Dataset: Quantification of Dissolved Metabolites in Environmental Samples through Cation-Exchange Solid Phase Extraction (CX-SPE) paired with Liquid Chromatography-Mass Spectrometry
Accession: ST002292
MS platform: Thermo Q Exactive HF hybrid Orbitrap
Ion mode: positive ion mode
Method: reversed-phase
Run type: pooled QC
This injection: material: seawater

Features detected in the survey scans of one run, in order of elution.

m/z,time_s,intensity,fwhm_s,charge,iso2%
141.034,63,2.8e5,3,-,-
156.102,63,1.5e5,8,-,-
104.026,63,1.2e5,3,-,-
291.070,63,1.1e5,2,-,-
418.158,63,1.1e5,2,-,-
505.950,63,1.1e5,2,-,-
444.003,63,9.2e4,3,-,-
140.021,63,8.2e4,7,-,-
137.071,63,2.5e5,2,-,-
128.036,63,1.4e5,4,-,-
153.055,63,1.1e5,25,-,-
363.160,63,1.1e5,2,-,-
252.159,63,8.8e4,2,-,-
154.123,63,7.9e4,2,-,-
169.050,63,7.8e4,2,-,-
113.024,63,2.0e5,3,-,-
398.022,63,1.5e5,2,-,-
228.160,63,9.1e4,10,-,-
336.974,63,8.8e4,3,-,-
194.045,63,7.6e4,2,-,-
191.023,63,7.6e4,3,-,-
99.045,64,5.9e5,3,-,-
196.028,64,3.1e5,2,-,-
173.071,64,2.0e5,3,-,-
205.029,64,1.6e5,3,-,-
173.012,64,1.3e5,2,-,-
116.529,64,1.2e5,1,-,-
107.523,64,1.2e5,4,-,-
223.039,64,1.1e5,7,-,-
116.972,64,8.6e4,29,-,-
177.034,64,8.5e4,2,-,-
560.079,64,8.0e4,17,-,-
152.071,64,6.1e5,3,-,-
233.531,64,2.6e5,2,-,-
200.071,64,2.1e5,3,-,-
153.041,64,1.6e5,2,-,-
137.552,64,1.4e5,2,-,-
119.031,64,1.4e5,3,-,-
222.023,64,1.2e5,1,-,-
294.228,64,1.1e5,2,-,-
274.111,64,9.1e4,2,-,-
133.086,64,4.6e5,3,-,-
177.112,64,2.9e5,3,-,-
279.075,64,2.3e5,2,-,-
233.079,64,1.7e5,2,-,-
169.069,64,1.6e5,3,-,-
191.091,64,1.2e5,2,-,-
280.176,64,1.1e5,3,-,-
258.080,64,1.0e5,2,-,-
126.044,64,1.0e5,2,-,-
150.055,64,7.7e4,6,-,-
179.567,64,5.5e5,2,-,-
412.043,64,3.3e5,2,-,-
136.087,64,3.2e5,2,-,-
135.548,64,2.4e5,2,-,-
154.098,64,2.4e5,2,-,-
453.069,64,1.9e5,2,-,-
95.061,64,1.8e5,3,-,-
221.075,64,1.4e5,2,-,-
119.035,64,1.3e5,2,-,-
187.094,64,1.2e5,2,-,-
223.054,64,9.7e4,2,-,-
403.033,64,9.0e4,1,-,-
132.544,64,8.7e4,2,-,-
191.075,65,6.4e5,2,-,-
126.042,65,6.3e5,2,-,-
114.092,65,6.1e5,3,-,-
233.038,65,6.0e5,2,-,-
113.065,65,5.3e5,2,-,-
237.060,65,4.5e5,2,-,-
132.072,65,3.8e5,2,-,-
114.534,65,3.8e5,3,-,-
114.049,65,3.8e5,2,-,-
138.043,65,3.8e5,3,-,-
170.562,65,3.6e5,2,-,-
321.123,65,3.5e5,2,-,-
215.028,65,3.4e5,2,-,-
152.128,65,3.1e5,3,-,-
115.076,65,2.9e5,3,-,-
247.044,65,2.8e5,2,-,-
205.044,65,2.6e5,2,-,-
147.056,65,2.6e5,2,-,-
144.052,65,2.6e5,2,-,-
219.054,65,2.6e5,2,-,-
272.027,65,2.4e5,3,-,-
159.054,65,2.3e5,2,-,-
209.065,65,2.2e5,2,-,-
246.070,65,2.1e5,2,-,-
226.129,65,2.0e5,3,-,-
260.076,65,1.6e5,2,-,-
231.000,65,1.5e5,2,-,-
219.050,65,1.4e5,2,-,-
117.091,65,1.4e5,3,-,-
168.059,65,1.4e5,1,-,-
116.547,65,1.4e5,4,-,-
235.596,65,1.3e5,1,-,-
254.139,65,1.2e5,5,-,-
340.117,65,1.2e5,2,-,-
110.522,65,1.2e5,11,-,-
138.566,65,1.1e5,2,-,-
155.560,65,1.1e5,2,-,-
110.035,65,1.1e5,3,-,-
287.052,65,1.0e5,2,-,-
251.075,65,9.4e4,2,-,-
172.102,65,9.3e4,2,-,-
300.202,65,9.1e4,3,-,-
248.003,65,8.9e4,2,-,-
153.057,65,8.6e4,2,-,-
297.081,65,8.0e4,1,-,-
249.011,65,7.6e4,2,-,-
159.028,65,5.9e5,2,-,-
254.160,65,5.7e5,3,-,-
182.104,65,5.6e5,3,-,-
209.102,65,5.1e5,3,-,-
234.077,65,2.2e5,3,-,-
167.068,65,1.6e5,2,-,-
168.066,65,1.6e5,2,-,-
308.016,65,1.4e5,2,-,-
155.068,65,1.1e5,3,-,-
289.029,65,9.7e4,2,-,-
246.026,65,7.6e4,2,-,-
111.044,65,5.8e5,3,-,-
115.964,65,1.5e5,26,-,-
222.149,65,1.3e5,3,-,-
180.159,65,1.2e5,4,-,-
257.186,65,1.0e5,2,-,-
272.170,65,8.5e4,2,-,-
168.063,66,3.7e5,3,-,-
219.134,66,2.3e5,3,-,-
217.155,66,9.1e4,3,-,-
139.075,66,9.0e4,20,-,-
186.185,66,8.1e4,65,-,-
191.139,66,2.3e5,3,-,-
173.025,66,1.8e5,2,-,-
225.055,66,1.0e5,2,-,-
125.036,66,5.7e5,3,-,-
196.100,66,2.0e5,2,-,-
306.081,66,1.5e5,2,-,-
195.113,66,1.4e5,2,-,-
119.016,66,1.1e5,2,-,-
213.094,66,1.0e5,3,-,-
285.096,66,8.0e4,2,-,-
144.048,67,6.0e5,2,-,-
231.971,67,1.1e5,17,-,-
322.017,67,7.6e4,2,-,-
140.034,67,6.7e5,4,-,-
173.130,67,4.7e5,3,-,-
164.057,67,1.3e5,2,-,-
109.092,67,1.1e5,3,-,-
135.055,67,9.0e4,3,-,-
312.202,67,8.7e4,2,-,-
218.012,67,8.0e4,3,-,-
125.038,67,7.9e4,7,-,-
127.125,67,5.4e5,3,-,-
186.113,67,4.0e5,3,-,-
149.023,67,4.0e5,1,-,-
360.075,67,1.2e5,2,-,-
171.993,68,2.5e5,283,-,-
189.123,68,1.8e5,4,-,-
149.060,68,1.3e5,4,-,-
384.072,68,1.2e5,2,-,-
189.066,68,1.0e5,4,-,-
252.144,68,9.0e4,3,-,-
228.121,68,3.9e5,3,-,-
325.017,68,2.1e5,3,-,-
188.128,68,1.6e5,3,-,-
170.118,68,1.6e5,2,-,-
131.049,68,1.2e5,3,-,-
163.573,68,9.8e4,3,-,-
232.135,68,8.2e4,2,-,-
307.006,68,4.8e5,3,-,-
348.033,68,2.6e5,3,-,-
297.996,68,2.1e5,3,-,-
236.128,68,1.2e5,7,-,-
316.007,68,1.2e5,3,-,-
114.128,68,9.9e4,2,-,-
302.001,68,9.5e4,2,-,-
283.990,68,9.0e4,2,-,-
144.102,69,5.5e5,4,-,-
322.979,69,1.3e5,3,-,-
99.014,69,7.5e4,3,-,-
149.023,69,3.9e5,2,-,-
318.166,69,1.7e5,3,-,-
181.026,69,1.3e5,3,-,-
226.084,69,1.2e5,3,-,-
202.144,69,1.4e5,6,-,-
116.529,69,9.5e4,6,-,-
171.063,70,1.6e5,2,-,-
208.133,70,9.3e4,5,-,-
122.097,70,6.7e5,4,1,-
203.139,70,1.7e5,4,-,-
159.113,70,8.3e4,5,-,-
269.160,70,8.2e4,2,-,-
180.066,70,7.9e4,6,-,-
141.959,71,6.5e5,157,-,-
103.087,71,4.1e5,3,-,-
253.107,71,1.9e5,3,-,-
127.076,71,1.6e5,6,-,-
213.282,71,1.2e5,4,-,-
465.192,71,1.4e5,3,-,-
174.954,71,1.1e5,280,-,-
197.116,71,9.5e4,3,-,-
296.116,71,8.2e4,3,-,-
200.973,71,1.2e5,171,-,-
149.955,71,1.1e5,2,-,-
233.150,71,1.0e5,4,-,-
152.997,71,7.9e4,19,-,-
165.112,72,5.8e5,3,-,-
187.094,72,4.0e5,3,-,-
210.170,72,2.8e5,3,-,-
182.139,72,1.7e5,2,-,-
151.953,72,1.4e5,2,-,-
119.061,72,2.7e5,3,-,-
90.948,72,1.6e5,121,-,-
97.029,72,4.1e5,3,-,-
201.073,72,2.1e5,3,-,-
196.118,72,1.1e5,3,-,-
140.071,72,1.1e5,2,-,-
179.091,72,8.7e4,3,-,-
159.030,73,2.7e5,154,-,-
224.149,73,9.5e4,3,-,-
120.039,73,8.2e4,4,-,-
186.956,73,3.3e5,170,-,-
117.091,73,3.0e5,3,-,-
152.128,73,2.3e5,3,-,-
212.023,73,1.2e5,3,-,-
124.526,73,7.8e4,2,-,-
115.039,73,5.1e5,3,-,-
116.547,73,1.1e5,3,-,-
219.054,73,8.4e4,4,-,-
184.540,74,1.2e5,11,-,-
221.024,74,9.8e4,3,-,-
247.136,74,9.0e4,4,-,-
159.969,74,6.6e5,147,-,-
149.940,74,1.5e5,134,-,-
128.951,74,2.5e5,236,-,-
183.113,74,1.8e5,3,-,-
209.092,74,8.7e4,4,-,-
203.023,74,8.2e4,5,-,-
274.122,75,1.7e5,111,-,-
207.044,75,9.6e4,3,-,-
230.048,75,3.0e5,3,-,-
148.039,75,1.4e5,4,-,-
173.071,75,1.8e5,6,-,-
166.050,75,1.6e5,4,-,-
237.075,75,8.4e4,18,-,-
119.090,75,8.2e4,118,-,-
350.048,75,7.7e4,3,-,-
164.093,76,2.2e5,3,-,-
138.091,76,2.1e5,6,-,-
214.069,76,2.0e5,4,-,-
197.100,76,1.4e5,3,-,-
261.144,76,8.7e4,8,-,-
142.080,76,8.3e4,10,-,-
129.052,76,1.8e5,14,-,-
119.049,76,1.3e5,3,-,-
155.070,76,9.2e4,7,-,-
124.076,76,2.8e5,4,-,-
138.055,76,2.4e5,3,-,-
110.522,76,1.1e5,8,-,-
214.143,76,9.9e4,4,-,-
189.066,76,9.1e4,3,-,-
107.542,76,8.4e4,3,-,-
179.128,77,9.4e4,2,-,-
99.081,77,1.3e5,11,-,-
219.032,77,1.0e5,3,-,-
203.059,77,4.9e5,3,-,-
244.086,77,3.3e5,3,-,-
130.086,77,2.3e5,4,-,-
221.070,77,2.3e5,3,-,-
135.044,77,2.3e5,4,-,-
141.089,77,1.4e5,3,-,-
140.570,77,1.2e5,3,-,-
120.057,77,1.1e5,3,-,-
235.076,77,9.4e4,4,-,-
98.061,78,6.4e5,3,-,-
136.051,78,2.7e5,3,-,-
129.062,78,1.6e5,3,-,-
250.144,78,1.2e5,3,-,-
183.099,78,6.5e5,3,-,-
125.096,78,6.0e5,3,1,-
206.175,78,1.3e5,2,-,-
264.160,78,1.1e5,4,-,-
245.070,78,9.3e4,2,-,-
107.086,78,2.6e5,3,-,-
134.060,78,2.5e5,3,-,-
138.128,78,2.5e5,4,-,-
155.107,78,1.7e5,10,-,-
132.004,78,1.5e5,123,-,-
124.517,78,9.3e4,2,-,-
99.014,78,9.0e4,2,-,-
213.925,78,8.9e4,11,-,-
99.045,79,3.0e5,4,-,-
163.050,79,2.2e5,3,-,-
106.066,79,1.3e5,3,-,-
139.052,79,9.5e4,3,-,-
133.086,79,8.5e4,2,-,-
224.186,79,8.3e4,7,-,-
156.040,79,8.0e4,5,-,-
185.559,79,7.6e4,5,-,-
103.055,79,3.3e5,3,-,-
176.972,79,3.1e5,164,-,-
277.105,79,1.2e5,3,-,-
367.215,79,1.2e5,2,-,-
209.139,79,1.2e5,3,-,-
223.037,79,1.1e5,15,-,-
91.055,79,2.5e5,4,-,-
213.196,79,1.8e5,2,-,-
201.110,79,1.8e5,3,-,-
173.081,79,1.7e5,2,-,-
179.128,79,1.2e5,2,-,-
223.039,79,1.1e5,3,-,-
93.070,79,1.1e5,5,-,-
136.025,79,9.0e4,4,-,-
140.034,80,4.7e5,3,-,-
127.047,80,1.1e5,4,-,-
173.129,80,1.1e5,3,-,-
199.095,80,8.2e4,5,-,-
208.028,80,1.4e5,2,-,-
138.555,80,1.2e5,3,-,-
134.036,80,8.2e4,2,-,-
298.186,80,5.9e5,3,1,-
270.155,80,5.7e5,3,1,-
275.110,80,5.1e5,2,1,-
149.023,80,4.6e5,10,-,-
316.197,80,2.0e5,4,-,-
213.282,80,1.3e5,6,-,-
214.902,80,1.2e5,6,-,-
217.039,80,1.1e5,3,-,-
231.120,80,1.1e5,3,-,-
258.065,80,1.1e5,2,-,-
221.060,80,9.1e4,3,-,-
160.076,80,8.7e4,2,-,-
231.242,80,8.6e4,4,-,-
233.072,80,8.4e4,4,-,-
178.123,81,6.7e5,4,-,-
253.128,81,6.1e5,3,1,-
127.075,81,1.7e5,2,-,-
212.060,81,9.1e4,2,-,-
149.027,81,1.5e5,7,-,-
187.050,81,9.8e4,3,-,-
258.080,81,9.2e4,2,-,-
170.081,81,7.7e4,7,-,-
233.152,81,2.0e5,4,-,-
210.044,81,1.2e5,5,-,-
150.085,82,4.0e5,3,1,-
109.065,82,1.2e5,18,-,-
162.055,82,1.1e5,2,-,-
222.076,82,1.1e5,3,-,-
212.086,82,8.1e4,2,-,-
346.071,82,8.0e4,3,-,-
497.036,82,3.4e5,2,1,-
316.017,82,3.0e5,3,-,-
367.028,82,2.1e5,3,-,-
244.986,82,1.8e5,3,-,-
267.134,82,1.2e5,3,-,-
142.098,82,1.1e5,3,-,-
344.012,82,1.1e5,3,-,-
323.055,82,1.1e5,2,-,-
117.055,82,1.0e5,3,-,-
312.012,82,5.8e5,3,1,-
336.994,82,5.0e5,3,1,-
116.017,82,4.7e5,3,-,-
330.022,82,3.8e5,3,-,-
298.006,82,3.3e5,3,-,-
243.098,82,2.9e5,2,-,-
184.170,82,2.8e5,41,-,-
182.053,82,2.0e5,3,-,-
305.044,82,1.8e5,3,-,-
125.071,82,1.7e5,3,-,-
265.080,82,1.6e5,3,-,-
170.545,82,1.6e5,3,-,-
326.001,82,1.3e5,3,-,-
183.102,82,1.2e5,3,-,-
157.086,82,1.2e5,3,-,-
279.995,82,1.2e5,2,-,-
110.522,82,1.1e5,3,-,-
327.039,82,1.1e5,2,-,-
378.021,82,9.2e4,3,-,-
394.989,82,8.5e4,4,-,-
252.144,82,8.5e4,4,-,-
218.048,82,8.3e4,2,-,-
324.202,82,8.0e4,2,-,-
340.965,82,7.7e4,3,-,-
304.023,82,7.6e4,3,-,-
353.039,83,1.6e5,3,-,-
221.092,83,1.1e5,7,-,-
208.133,83,1.9e5,3,-,-
97.040,83,8.8e4,4,-,-
135.081,83,2.0e5,3,-,-
332.999,83,1.7e5,4,-,-
147.055,83,1.2e5,3,-,-
128.036,83,8.6e4,4,-,-
137.046,84,4.8e5,3,-,-
283.104,84,1.4e5,2,-,-
164.046,84,1.0e5,3,-,-
296.171,84,7.9e4,3,-,-
113.060,84,4.9e5,5,-,-
110.522,84,1.0e5,3,-,-
186.113,84,1.0e5,5,-,-
